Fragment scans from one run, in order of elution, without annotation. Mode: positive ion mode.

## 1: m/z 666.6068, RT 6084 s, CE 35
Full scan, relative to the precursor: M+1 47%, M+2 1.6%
{"x": [649.365, 643.043, 639.474, 634.582, 625.513, 621.351, 617.574, 607.443, 547.575, 531.370, 527.487, 521.020, 488.484, 462.199, 445.334, 439.396, 406.998, 389.282, 387.183, 341.378, 311.141, 221.248],
 "h": [100, 16, 10, 11, 25, 12, 7, 30, 12, 11, 12, 8, 9, 12, 7, 7, 7, 7, 7, 8, 10, 11]}

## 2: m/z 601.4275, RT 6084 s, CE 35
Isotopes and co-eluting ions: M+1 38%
{"x": [584.541, 583.449, 566.710, 545.606, 544.411, 521.919, 510.417, 509.510, 492.500, 491.498, 430.523, 428.232, 422.288, 378.059, 375.420, 342.878, 298.108, 233.146, 222.199, 221.176, 211.189, 195.105],
 "h": [100, 47, 28, 5, 7, 9, 16, 34, 5, 13, 5, 6, 5, 10, 7, 6, 6, 6, 9, 16, 5, 5]}

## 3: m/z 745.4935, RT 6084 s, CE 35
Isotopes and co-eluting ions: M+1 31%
{"x": [727.522, 709.552, 691.550, 583.586, 581.494, 565.560],
 "h": [8, 8, 2, 100, 5, 7]}

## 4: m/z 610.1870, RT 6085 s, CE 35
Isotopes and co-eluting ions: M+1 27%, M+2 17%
{"x": [592.895, 591.526, 577.150, 549.218, 371.041, 355.188, 284.896, 281.136, 267.044, 221.069],
 "h": [7, 7, 2, 3, 5, 100, 2, 8, 17, 6]}

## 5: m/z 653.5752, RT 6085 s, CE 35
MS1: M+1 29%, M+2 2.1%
{"x": [635.714, 634.881, 599.645, 593.446, 521.238, 520.269, 401.299, 389.378, 383.353, 371.391, 369.311, 355.355, 333.306, 327.215, 273.158, 272.162, 271.140, 229.271, 219.026, 215.158, 204.975, 201.103],
 "h": [26, 35, 10, 13, 18, 10, 33, 9, 100, 10, 14, 15, 14, 8, 13, 20, 17, 11, 14, 19, 10, 21]}

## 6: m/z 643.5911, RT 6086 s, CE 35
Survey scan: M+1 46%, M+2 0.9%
{"x": [643.587, 625.552, 624.837, 611.384, 608.114, 607.478, 601.723, 597.515, 583.288, 567.350, 565.013, 539.391, 525.473, 499.143, 472.541, 456.154, 375.140, 336.319, 271.151, 253.113, 243.721, 223.101],
 "h": [14, 100, 20, 22, 6, 8, 11, 7, 26, 6, 6, 15, 7, 7, 9, 6, 6, 7, 6, 7, 6, 8]}

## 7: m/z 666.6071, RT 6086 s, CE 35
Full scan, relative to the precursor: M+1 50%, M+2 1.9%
{"x": [650.414, 649.624, 648.769, 643.218, 634.398, 625.594, 624.904, 575.491, 549.300, 523.654, 521.348, 505.116, 488.393, 417.212, 415.456, 389.306, 317.226, 313.307, 287.175, 263.169, 205.090, 187.035],
 "h": [7, 100, 79, 8, 11, 42, 12, 7, 8, 9, 10, 8, 7, 7, 12, 21, 11, 10, 15, 6, 12, 8]}

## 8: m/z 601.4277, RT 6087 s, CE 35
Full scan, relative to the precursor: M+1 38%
{"x": [584.586, 583.492, 566.139, 548.713, 543.858, 542.681, 521.838, 510.496, 509.380, 492.792, 455.394, 445.538, 433.357, 422.423, 393.359, 377.435, 319.120, 295.288, 286.204, 258.204, 221.162, 207.235],
 "h": [78, 100, 16, 6, 9, 8, 6, 19, 20, 7, 4, 7, 5, 9, 8, 9, 5, 5, 6, 6, 32, 9]}

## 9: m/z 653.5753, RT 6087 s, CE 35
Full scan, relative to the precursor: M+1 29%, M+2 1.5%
{"x": [635.741, 634.790, 593.410, 521.303, 520.623, 407.036, 401.160, 389.223, 383.391, 373.226, 371.436, 369.215, 355.350, 341.296, 333.317, 273.122, 272.184, 271.117, 232.994, 219.008, 214.970, 201.051],
 "h": [30, 25, 10, 9, 9, 9, 25, 17, 100, 8, 10, 9, 18, 14, 11, 9, 10, 12, 8, 11, 16, 14]}

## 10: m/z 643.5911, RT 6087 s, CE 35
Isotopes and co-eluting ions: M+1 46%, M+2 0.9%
{"x": [640.480, 626.328, 594.347, 584.341, 569.380, 544.589, 537.559, 532.612, 527.246, 524.356, 509.475, 473.288, 388.262, 331.962, 310.381, 294.235, 256.149, 211.120],
 "h": [5, 100, 11, 12, 8, 9, 8, 6, 6, 8, 11, 6, 8, 7, 9, 8, 7, 10]}

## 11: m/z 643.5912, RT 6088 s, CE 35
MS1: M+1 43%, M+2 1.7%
{"x": [626.485, 625.670, 625.047, 611.326, 607.482, 600.471, 599.576, 597.624, 596.838, 593.321, 584.664, 569.217, 565.287, 555.362, 549.020, 513.374, 493.347, 410.340, 405.780, 391.202, 371.313, 308.370],
 "h": [18, 100, 54, 7, 15, 9, 6, 9, 11, 7, 7, 9, 7, 13, 7, 7, 6, 8, 8, 8, 7, 13]}

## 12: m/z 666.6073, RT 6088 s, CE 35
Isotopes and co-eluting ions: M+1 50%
{"x": [650.719, 649.715, 648.850, 642.997, 639.731, 634.646, 631.472, 625.480, 582.602, 575.414, 549.743, 503.089, 497.676, 467.248, 465.477, 437.369, 415.272, 371.421, 341.024, 271.141, 267.048, 263.090],
 "h": [13, 100, 75, 17, 9, 46, 10, 28, 10, 9, 10, 8, 13, 9, 12, 12, 19, 9, 9, 9, 10, 9]}

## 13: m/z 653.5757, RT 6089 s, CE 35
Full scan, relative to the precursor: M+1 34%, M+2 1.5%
{"x": [635.741, 634.811, 625.338, 593.319, 521.180, 401.326, 389.426, 383.394, 373.328, 371.376, 369.323, 355.341, 341.303, 333.369, 319.364, 313.270, 273.188, 272.155, 271.186, 218.988, 215.061, 200.985],
 "h": [38, 29, 8, 15, 13, 37, 10, 100, 7, 7, 20, 17, 10, 8, 6, 6, 6, 13, 19, 8, 13, 21]}

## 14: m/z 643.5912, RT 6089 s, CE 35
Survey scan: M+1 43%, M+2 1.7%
{"x": [627.429, 626.420, 614.819, 613.611, 608.193, 601.389, 598.473, 595.354, 584.353, 580.602, 566.303, 535.570, 520.595, 518.422, 420.352, 414.230, 393.451, 391.423, 382.173, 354.068, 316.840, 237.273],
 "h": [30, 100, 13, 8, 17, 20, 19, 18, 8, 12, 17, 9, 10, 12, 9, 9, 10, 8, 9, 9, 10, 8]}

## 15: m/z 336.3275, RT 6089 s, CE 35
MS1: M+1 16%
{"x": [319.278, 301.336, 266.280, 254.313, 252.271, 240.294, 238.189, 235.226, 226.254, 221.263, 212.254, 207.128, 198.217, 189.128, 184.083, 175.190, 170.134, 149.075, 135.045, 121.035],
 "h": [100, 46, 3, 4, 3, 5, 4, 2, 4, 2, 5, 2, 3, 2, 3, 3, 2, 3, 3, 3]}

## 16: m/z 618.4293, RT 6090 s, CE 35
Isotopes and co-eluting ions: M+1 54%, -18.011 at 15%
{"x": [603.543, 600.585, 599.458, 582.636, 581.473, 538.507, 526.465, 525.398, 431.286, 391.393, 389.428, 378.365, 377.302, 365.429, 352.376, 351.775, 337.327, 247.203, 233.159, 225.233, 221.119, 207.133],
 "h": [13, 51, 100, 7, 19, 16, 29, 98, 5, 14, 11, 14, 6, 9, 85, 9, 7, 6, 8, 11, 23, 6]}

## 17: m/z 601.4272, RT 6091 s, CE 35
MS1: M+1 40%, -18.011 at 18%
{"x": [583.520, 582.579, 565.548, 564.461, 509.537, 508.783, 491.519, 421.167, 403.465, 393.401, 377.355, 376.308, 367.299, 365.382, 286.294, 221.174, 209.137, 207.220, 203.111, 195.135, 183.157, 181.181],
 "h": [100, 32, 26, 8, 29, 5, 20, 6, 8, 9, 6, 6, 6, 5, 7, 23, 6, 8, 6, 5, 5, 5]}

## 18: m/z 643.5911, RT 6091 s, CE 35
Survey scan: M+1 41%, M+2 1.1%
{"x": [626.440, 625.319, 615.643, 611.429, 607.289, 600.283, 599.332, 584.094, 583.406, 573.514, 566.557, 557.466, 509.780, 445.683, 429.347, 413.659, 410.873, 383.147, 371.134, 339.393, 301.977, 279.326],
 "h": [17, 100, 8, 6, 12, 12, 17, 8, 6, 5, 7, 6, 8, 8, 6, 9, 10, 5, 10, 6, 6, 8]}

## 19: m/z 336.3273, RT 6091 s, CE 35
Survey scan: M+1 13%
{"x": [319.271, 301.292, 280.342, 252.287, 240.215, 235.290, 226.224, 224.225, 221.201, 212.269, 205.165, 198.184, 191.075, 189.048, 184.220, 175.100, 170.175, 165.136, 135.062],
 "h": [100, 42, 3, 3, 5, 3, 5, 2, 3, 4, 2, 3, 2, 2, 3, 3, 2, 2, 2]}

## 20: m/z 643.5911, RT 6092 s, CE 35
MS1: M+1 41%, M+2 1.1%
{"x": [627.510, 626.444, 608.708, 601.441, 600.740, 595.714, 594.903, 581.464, 554.568, 544.655, 534.154, 455.259, 416.393, 394.220, 392.293, 362.116, 348.374, 336.407, 335.661, 311.957, 235.215, 214.175],
 "h": [36, 100, 20, 9, 19, 14, 8, 9, 15, 18, 11, 12, 9, 8, 8, 9, 13, 8, 8, 10, 12, 9]}

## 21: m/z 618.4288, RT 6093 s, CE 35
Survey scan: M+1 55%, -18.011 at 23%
{"x": [603.491, 600.515, 599.437, 582.489, 581.488, 538.470, 526.487, 525.436, 431.404, 391.433, 389.438, 378.308, 365.355, 352.285, 337.374, 311.202, 299.222, 247.258, 225.217, 221.134, 207.221, 197.111],
 "h": [11, 60, 100, 9, 13, 24, 28, 92, 7, 11, 11, 11, 11, 91, 7, 7, 6, 7, 10, 24, 6, 8]}

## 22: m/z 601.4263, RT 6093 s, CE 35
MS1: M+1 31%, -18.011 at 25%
{"x": [583.541, 582.627, 565.571, 547.494, 509.550, 491.544, 461.276, 443.325, 421.465, 411.385, 393.451, 377.697, 375.332, 287.334, 286.348, 265.056, 247.140, 237.170, 221.171, 207.202, 197.160, 181.093],
 "h": [100, 21, 13, 4, 34, 12, 4, 5, 6, 6, 11, 5, 6, 6, 4, 7, 5, 7, 15, 5, 5, 6]}

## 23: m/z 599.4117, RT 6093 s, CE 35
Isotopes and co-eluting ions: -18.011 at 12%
{"x": [581.511, 580.674, 563.450, 557.586, 543.333, 541.538, 539.558, 525.564, 507.465, 431.440, 429.416, 419.300, 413.485, 393.437, 391.403, 377.155, 299.226, 235.225, 223.144, 221.093, 203.107, 197.143],
 "h": [100, 23, 18, 6, 6, 13, 12, 14, 10, 13, 7, 8, 14, 6, 14, 8, 14, 7, 7, 23, 6, 6]}

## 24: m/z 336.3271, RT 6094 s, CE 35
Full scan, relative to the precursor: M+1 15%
{"x": [319.304, 301.294, 266.284, 254.316, 252.230, 240.287, 238.192, 226.247, 221.210, 212.137, 205.174, 203.233, 198.219, 189.118, 184.209, 170.113, 156.159, 149.088, 137.043, 135.087, 121.061],
 "h": [100, 43, 4, 4, 3, 6, 3, 5, 2, 4, 2, 2, 3, 2, 3, 2, 2, 2, 2, 3, 2]}

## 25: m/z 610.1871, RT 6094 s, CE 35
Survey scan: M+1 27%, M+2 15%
{"x": [591.476, 577.027, 371.065, 355.102, 285.031, 281.147, 266.988, 221.091],
 "h": [4, 2, 6, 100, 2, 9, 18, 5]}

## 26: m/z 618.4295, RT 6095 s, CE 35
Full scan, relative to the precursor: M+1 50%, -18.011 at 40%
{"x": [603.506, 600.504, 599.467, 582.602, 581.413, 538.443, 526.489, 525.417, 472.442, 431.376, 391.394, 389.415, 378.414, 365.374, 352.248, 325.256, 311.387, 299.233, 247.204, 225.201, 221.107, 207.088],
 "h": [9, 49, 85, 11, 19, 32, 43, 98, 9, 10, 11, 11, 7, 12, 100, 7, 7, 8, 6, 9, 17, 7]}

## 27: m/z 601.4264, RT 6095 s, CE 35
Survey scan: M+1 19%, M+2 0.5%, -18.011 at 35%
{"x": [583.611, 582.625, 565.445, 564.729, 509.509, 508.700, 491.498, 431.399, 421.490, 411.309, 379.399, 375.286, 367.245, 357.434, 349.340, 347.327, 313.391, 255.079, 247.301, 237.203, 221.177, 185.097],
 "h": [100, 36, 15, 8, 21, 9, 11, 7, 7, 24, 5, 5, 6, 6, 7, 5, 5, 7, 5, 7, 22, 6]}

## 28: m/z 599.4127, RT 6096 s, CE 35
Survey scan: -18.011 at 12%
{"x": [581.563, 580.467, 563.356, 557.559, 541.505, 523.358, 507.513, 443.448, 441.431, 413.296, 405.374, 391.417, 387.477, 377.202, 363.710, 319.301, 311.271, 299.263, 277.290, 273.200, 221.170, 209.103],
 "h": [100, 26, 25, 9, 10, 7, 16, 6, 7, 6, 7, 13, 5, 8, 7, 6, 6, 6, 9, 6, 18, 6]}

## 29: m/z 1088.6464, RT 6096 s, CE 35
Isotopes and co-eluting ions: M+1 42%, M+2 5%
{"x": [1071.036, 1069.943, 1001.986, 818.868, 816.577, 740.008, 491.589],
 "h": [77, 100, 88, 49, 49, 78, 96]}

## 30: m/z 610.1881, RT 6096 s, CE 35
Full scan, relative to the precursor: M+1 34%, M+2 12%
{"x": [591.708, 576.956, 371.099, 355.103, 284.994, 281.182, 267.065, 221.022],
 "h": [3, 3, 5, 100, 2, 10, 18, 5]}

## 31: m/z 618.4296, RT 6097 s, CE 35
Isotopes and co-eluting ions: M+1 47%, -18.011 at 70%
{"x": [610.255, 604.725, 601.559, 600.488, 573.479, 539.551, 538.605, 527.398, 526.503, 447.343, 393.267, 389.209, 379.431, 378.670, 365.277, 353.332, 352.264, 337.287, 335.198, 313.309, 287.103, 221.232],
 "h": [11, 11, 100, 43, 13, 20, 10, 24, 28, 8, 9, 8, 14, 10, 14, 77, 76, 11, 9, 10, 19, 10]}

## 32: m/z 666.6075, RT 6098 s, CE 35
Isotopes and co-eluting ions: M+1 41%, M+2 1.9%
{"x": [649.539, 648.779, 647.987, 634.406, 617.585, 610.475, 606.858, 603.528, 599.334, 554.286, 548.358, 541.419, 478.886, 464.400, 440.324, 409.472, 398.451, 369.238, 341.203, 305.288, 302.760, 267.077],
 "h": [20, 100, 98, 37, 16, 44, 12, 10, 11, 26, 12, 10, 21, 10, 12, 14, 18, 21, 11, 12, 11, 10]}

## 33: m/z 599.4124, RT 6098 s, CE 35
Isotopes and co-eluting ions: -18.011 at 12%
{"x": [581.530, 580.666, 563.464, 557.424, 541.529, 539.559, 523.618, 507.536, 506.818, 431.435, 413.371, 393.383, 391.390, 377.240, 365.364, 351.304, 299.040, 291.318, 289.045, 273.212, 221.102, 209.137],
 "h": [100, 12, 39, 9, 8, 13, 8, 21, 8, 17, 10, 9, 16, 9, 9, 8, 9, 12, 7, 8, 16, 7]}

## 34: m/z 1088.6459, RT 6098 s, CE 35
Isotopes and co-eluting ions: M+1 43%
{"x": [1071.089, 1069.667, 1055.854, 1038.451, 1030.060, 1025.047, 985.290, 887.655, 677.358, 566.865],
 "h": [25, 100, 14, 14, 13, 11, 12, 16, 22, 15]}

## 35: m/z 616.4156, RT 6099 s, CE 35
{"x": [601.587, 598.589, 597.535, 580.547, 570.346, 558.591, 557.466, 549.087, 542.477, 536.275, 523.839, 415.327, 379.177, 359.212, 353.193, 337.401, 315.176, 289.143, 275.281, 263.179, 261.213, 209.263],
 "h": [6, 100, 64, 12, 7, 8, 8, 6, 6, 10, 26, 13, 14, 8, 7, 9, 7, 9, 8, 12, 8, 6]}

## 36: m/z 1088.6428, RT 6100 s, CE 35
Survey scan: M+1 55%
{"x": [1071.104, 1070.049, 1057.370, 1029.994, 1016.612, 995.781, 953.435, 863.419, 859.826, 810.474, 774.783, 738.233, 564.884, 538.517, 496.437, 363.339],
 "h": [21, 74, 74, 100, 33, 50, 45, 31, 23, 27, 63, 23, 29, 37, 25, 14]}

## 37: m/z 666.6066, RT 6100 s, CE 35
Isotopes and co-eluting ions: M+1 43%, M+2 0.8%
{"x": [648.783, 647.986, 638.792, 636.669, 635.244, 617.529, 613.410, 610.556, 609.570, 599.162, 588.330, 565.303, 543.536, 522.461, 494.220, 486.450, 451.156, 371.295, 314.288, 269.056, 252.101, 242.991],
 "h": [100, 14, 5, 8, 19, 5, 9, 7, 11, 9, 13, 7, 7, 6, 6, 10, 7, 5, 9, 6, 6, 7]}

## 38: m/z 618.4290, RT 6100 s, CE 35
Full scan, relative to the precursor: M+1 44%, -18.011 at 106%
{"x": [601.542, 600.531, 561.370, 550.666, 539.558, 538.409, 527.481, 526.474, 473.284, 446.396, 378.372, 373.172, 365.403, 353.302, 352.321, 326.358, 325.121, 311.264, 236.132, 233.252, 224.061, 209.229],
 "h": [81, 63, 10, 11, 46, 33, 13, 16, 9, 9, 17, 8, 10, 36, 100, 10, 17, 16, 9, 13, 9, 11]}

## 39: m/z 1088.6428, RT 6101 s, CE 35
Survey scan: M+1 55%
{"x": [1071.598, 1070.174, 1052.283, 1048.131, 1039.607, 1029.944, 1028.600, 1015.651, 906.039, 841.315, 585.382, 449.344, 446.135, 418.502],
 "h": [32, 100, 23, 45, 12, 43, 25, 28, 21, 18, 16, 21, 21, 32]}

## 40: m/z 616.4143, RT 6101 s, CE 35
{"x": [599.360, 598.484, 597.534, 573.856, 558.042, 524.359, 523.508, 489.494, 432.494, 429.444, 423.675, 407.487, 371.342, 357.899, 357.138, 337.392, 285.191, 279.264, 249.159, 221.125, 217.200, 211.177],
 "h": [9, 100, 78, 13, 10, 10, 13, 12, 8, 12, 17, 12, 10, 9, 8, 13, 12, 9, 8, 24, 8, 8]}

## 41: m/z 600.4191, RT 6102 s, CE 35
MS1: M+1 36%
{"x": [582.568, 581.514, 567.617, 564.391, 541.367, 540.383, 539.381, 526.516, 508.600, 490.583, 472.455, 420.358, 391.440, 365.389, 347.398, 343.285, 329.344, 299.340, 291.298, 263.295, 255.209, 221.033],
 "h": [100, 54, 10, 45, 11, 39, 13, 12, 9, 10, 10, 12, 11, 15, 19, 12, 10, 12, 23, 10, 12, 15]}

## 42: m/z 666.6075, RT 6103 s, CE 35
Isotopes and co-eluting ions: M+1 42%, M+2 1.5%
{"x": [657.685, 648.755, 647.894, 646.713, 635.385, 633.512, 631.289, 623.573, 612.327, 594.416, 581.678, 581.007, 577.128, 549.676, 542.566, 537.824, 436.223, 407.331, 389.198, 375.425, 339.406, 333.120],
 "h": [7, 100, 36, 9, 14, 6, 7, 8, 6, 7, 8, 10, 12, 11, 11, 13, 8, 10, 7, 10, 9, 7]}

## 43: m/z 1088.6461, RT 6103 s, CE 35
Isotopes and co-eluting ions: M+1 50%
{"x": [1071.280, 1061.511, 1043.552, 1030.105, 1013.763, 930.791, 897.592, 893.510, 891.021, 888.495, 885.913, 855.167, 683.416, 659.289, 554.720],
 "h": [56, 49, 38, 77, 49, 53, 100, 31, 60, 42, 28, 46, 64, 42, 35]}

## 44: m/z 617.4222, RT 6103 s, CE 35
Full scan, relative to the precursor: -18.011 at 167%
{"x": [599.508, 598.419, 581.544, 525.537, 519.293, 492.698, 431.353, 414.806, 395.293, 391.310, 365.416, 358.961, 278.721, 273.217, 247.153, 233.093, 225.285, 221.210, 209.073, 206.922, 197.037, 183.107],
 "h": [100, 19, 17, 51, 3, 4, 4, 3, 4, 5, 4, 4, 3, 4, 4, 3, 4, 5, 3, 6, 8, 3]}

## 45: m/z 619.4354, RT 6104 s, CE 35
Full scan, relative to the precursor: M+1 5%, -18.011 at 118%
{"x": [601.588, 600.516, 585.327, 539.568, 530.825, 527.446, 516.518, 491.476, 485.317, 472.349, 439.513, 430.880, 399.149, 392.393, 389.458, 363.741, 353.430, 352.311, 331.341, 224.096, 221.176, 203.227],
 "h": [100, 20, 7, 31, 6, 14, 6, 9, 6, 8, 8, 6, 7, 19, 13, 6, 30, 30, 12, 6, 8, 6]}

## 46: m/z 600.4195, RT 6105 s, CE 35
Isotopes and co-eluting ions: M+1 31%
{"x": [582.497, 581.444, 572.475, 571.752, 564.482, 563.434, 541.355, 540.365, 539.407, 508.556, 507.512, 419.484, 391.453, 377.442, 365.364, 291.287, 287.322, 275.321, 261.282, 235.151, 221.152, 209.126],
 "h": [100, 83, 12, 11, 14, 13, 14, 65, 26, 11, 22, 15, 16, 15, 11, 33, 13, 12, 12, 11, 13, 13]}

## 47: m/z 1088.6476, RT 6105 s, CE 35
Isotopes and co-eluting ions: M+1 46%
{"x": [1055.225, 1043.259, 1031.054, 1030.168, 1004.814, 927.606, 865.731, 807.104, 715.516, 636.635],
 "h": [57, 50, 54, 54, 96, 100, 50, 38, 54, 50]}

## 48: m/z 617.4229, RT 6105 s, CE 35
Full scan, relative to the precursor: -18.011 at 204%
{"x": [600.322, 599.420, 598.503, 581.590, 561.415, 559.510, 543.378, 537.487, 525.503, 507.517, 501.387, 415.417, 413.501, 391.342, 365.318, 362.126, 289.814, 287.331, 285.062, 221.109, 191.201, 181.085],
 "h": [4, 100, 13, 11, 3, 5, 3, 4, 57, 5, 3, 4, 3, 5, 4, 3, 3, 3, 4, 14, 3, 3]}

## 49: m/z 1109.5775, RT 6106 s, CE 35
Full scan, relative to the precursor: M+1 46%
{"x": [859.507, 831.400],
 "h": [36, 100]}

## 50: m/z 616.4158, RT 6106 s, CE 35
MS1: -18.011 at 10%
{"x": [598.470, 597.570, 580.493, 579.568, 556.374, 552.847, 524.320, 472.164, 430.024, 378.361, 360.105, 358.106, 326.395, 325.371, 311.311, 299.267, 286.224, 283.311, 275.212, 269.305, 223.222, 221.068],
 "h": [100, 43, 11, 6, 5, 6, 21, 5, 10, 5, 8, 6, 7, 5, 5, 17, 8, 6, 8, 6, 7, 10]}

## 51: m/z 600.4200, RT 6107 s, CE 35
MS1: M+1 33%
{"x": [582.589, 581.631, 572.376, 564.522, 563.476, 557.531, 554.245, 541.295, 540.375, 539.697, 520.528, 508.544, 507.352, 419.339, 392.437, 365.331, 325.273, 299.362, 291.238, 273.311, 221.160, 181.134],
 "h": [89, 80, 23, 14, 11, 8, 10, 15, 100, 30, 15, 25, 29, 10, 10, 12, 9, 10, 14, 13, 19, 11]}

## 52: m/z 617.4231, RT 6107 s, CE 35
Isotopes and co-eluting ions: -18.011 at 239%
{"x": [599.532, 598.811, 581.644, 559.448, 525.437, 519.549, 505.482, 472.417, 471.555, 445.336, 408.504, 391.348, 373.326, 364.339, 343.411, 303.693, 300.187, 297.169, 289.300, 285.258, 221.197, 203.091],
 "h": [100, 28, 15, 5, 90, 4, 5, 4, 4, 5, 3, 4, 7, 4, 3, 5, 3, 3, 4, 5, 22, 5]}

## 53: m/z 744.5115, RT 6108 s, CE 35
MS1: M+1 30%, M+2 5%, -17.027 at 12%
{"x": [728.684, 727.398, 726.427, 725.597, 709.416, 681.387, 680.349, 673.864, 671.510, 599.821, 563.354, 545.296, 543.204, 527.533, 520.305, 509.497, 491.209, 467.241, 457.969, 449.237, 407.487, 390.675],
 "h": [3, 100, 7, 23, 38, 3, 3, 3, 3, 4, 71, 55, 7, 29, 3, 9, 5, 4, 3, 4, 3, 3]}

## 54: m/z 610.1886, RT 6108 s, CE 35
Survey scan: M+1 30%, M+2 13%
{"x": [593.512, 592.568, 551.529, 372.137, 371.059, 356.099, 355.089, 282.174, 281.179, 268.108, 267.094, 221.074],
 "h": [3, 3, 2, 3, 4, 50, 100, 4, 10, 6, 16, 6]}

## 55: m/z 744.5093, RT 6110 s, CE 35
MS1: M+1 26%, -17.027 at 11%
{"x": [727.503, 726.834, 725.576, 712.671, 709.496, 708.820, 708.088, 699.756, 695.591, 691.505, 681.916, 581.438, 563.374, 555.342, 545.364, 527.609, 509.657, 491.373, 468.467, 431.409, 365.346, 277.099],
 "h": [100, 40, 21, 4, 41, 7, 3, 3, 6, 12, 3, 4, 58, 4, 89, 40, 7, 8, 3, 4, 3, 3]}

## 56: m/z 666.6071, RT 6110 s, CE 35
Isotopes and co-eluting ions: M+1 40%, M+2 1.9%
{"x": [650.547, 649.534, 648.788, 634.474, 631.673, 630.905, 618.293, 612.008, 609.794, 607.608, 604.640, 600.974, 562.443, 523.263, 487.319, 477.551, 414.995, 389.405, 369.288, 343.299, 341.209, 311.371],
 "h": [10, 100, 53, 5, 5, 5, 4, 5, 5, 8, 9, 7, 4, 5, 5, 7, 6, 8, 5, 11, 6, 8]}

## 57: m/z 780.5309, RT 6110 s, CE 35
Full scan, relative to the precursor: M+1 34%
{"x": [762.431, 761.443, 756.521, 742.086, 734.968, 729.235, 719.946, 713.519, 712.918, 618.436, 602.406, 582.053, 565.702, 564.092, 555.325, 552.543, 548.365, 537.257, 496.692, 445.374, 424.497, 368.225],
 "h": [100, 66, 32, 38, 55, 41, 33, 29, 30, 32, 32, 30, 30, 37, 53, 25, 54, 55, 59, 37, 33, 54]}

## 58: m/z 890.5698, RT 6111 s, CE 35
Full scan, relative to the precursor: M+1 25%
{"x": [873.643, 872.796, 872.163, 855.760, 852.084, 844.987, 830.701, 829.560, 827.845, 793.598, 728.882, 725.684, 663.556, 648.638, 633.621, 621.621, 610.961, 595.258, 509.758, 445.521],
 "h": [31, 54, 100, 55, 31, 76, 27, 23, 27, 31, 16, 33, 25, 25, 19, 25, 33, 42, 33, 21]}

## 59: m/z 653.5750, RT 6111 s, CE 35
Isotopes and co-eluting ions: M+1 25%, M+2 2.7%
{"x": [635.588, 634.797, 625.408, 621.601, 594.459, 593.341, 567.323, 521.258, 407.016, 403.235, 401.353, 389.344, 383.276, 373.229, 355.347, 341.159, 273.071, 272.159, 271.131, 229.179, 218.998, 201.122],
 "h": [81, 30, 11, 7, 26, 69, 8, 30, 8, 9, 34, 7, 100, 17, 16, 18, 12, 20, 28, 10, 7, 15]}

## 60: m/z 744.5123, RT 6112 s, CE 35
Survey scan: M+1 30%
{"x": [727.305, 725.500, 709.512, 708.870, 691.335, 681.206, 669.736, 581.640, 563.354, 545.480, 527.461, 509.536, 481.197, 276.958],
 "h": [100, 10, 35, 6, 6, 2, 2, 2, 64, 48, 33, 13, 3, 2]}

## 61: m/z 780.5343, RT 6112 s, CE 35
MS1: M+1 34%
{"x": [762.290, 761.400, 749.417, 721.276, 720.540, 719.659, 718.449, 696.336, 695.539, 685.425, 682.537, 673.612, 618.144, 562.691, 528.572, 467.206, 460.141, 436.466, 435.188, 418.745, 399.655, 242.922],
 "h": [38, 91, 31, 31, 100, 33, 31, 31, 44, 28, 26, 26, 31, 33, 33, 31, 46, 26, 26, 39, 36, 23]}

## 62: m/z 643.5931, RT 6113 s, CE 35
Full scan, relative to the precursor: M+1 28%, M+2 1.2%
{"x": [635.494, 626.289, 625.401, 615.513, 611.339, 607.440, 593.224, 585.504, 584.673, 583.399, 576.383, 568.939, 567.627, 557.331, 556.519, 549.474, 487.366, 446.160, 429.021, 423.935, 283.349, 196.886],
 "h": [6, 31, 100, 13, 10, 27, 14, 5, 6, 34, 11, 5, 7, 4, 11, 16, 7, 4, 4, 6, 4, 4]}

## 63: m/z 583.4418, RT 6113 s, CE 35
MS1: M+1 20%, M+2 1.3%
{"x": [565.562, 555.522, 547.550, 537.375, 529.623, 527.553, 513.587, 509.560, 501.496, 499.524, 491.569, 473.443, 463.466, 411.454, 395.458, 393.463, 381.465, 379.395, 351.357, 339.395, 325.374, 213.167],
 "h": [100, 4, 10, 5, 6, 7, 4, 31, 4, 5, 61, 22, 4, 4, 4, 6, 4, 5, 4, 4, 4, 3]}

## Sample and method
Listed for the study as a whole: Petroselinum crispum, blank sample
Acquired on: LTQ-FT (Thermo Fisher Scientific)
Sample: cultivar: Paramount; treatment: cultivation shelf grown, 15N labeled; organism: Petroselinum crispum; tissue: shoot
Project: LC-MS analysis of parsley
Repository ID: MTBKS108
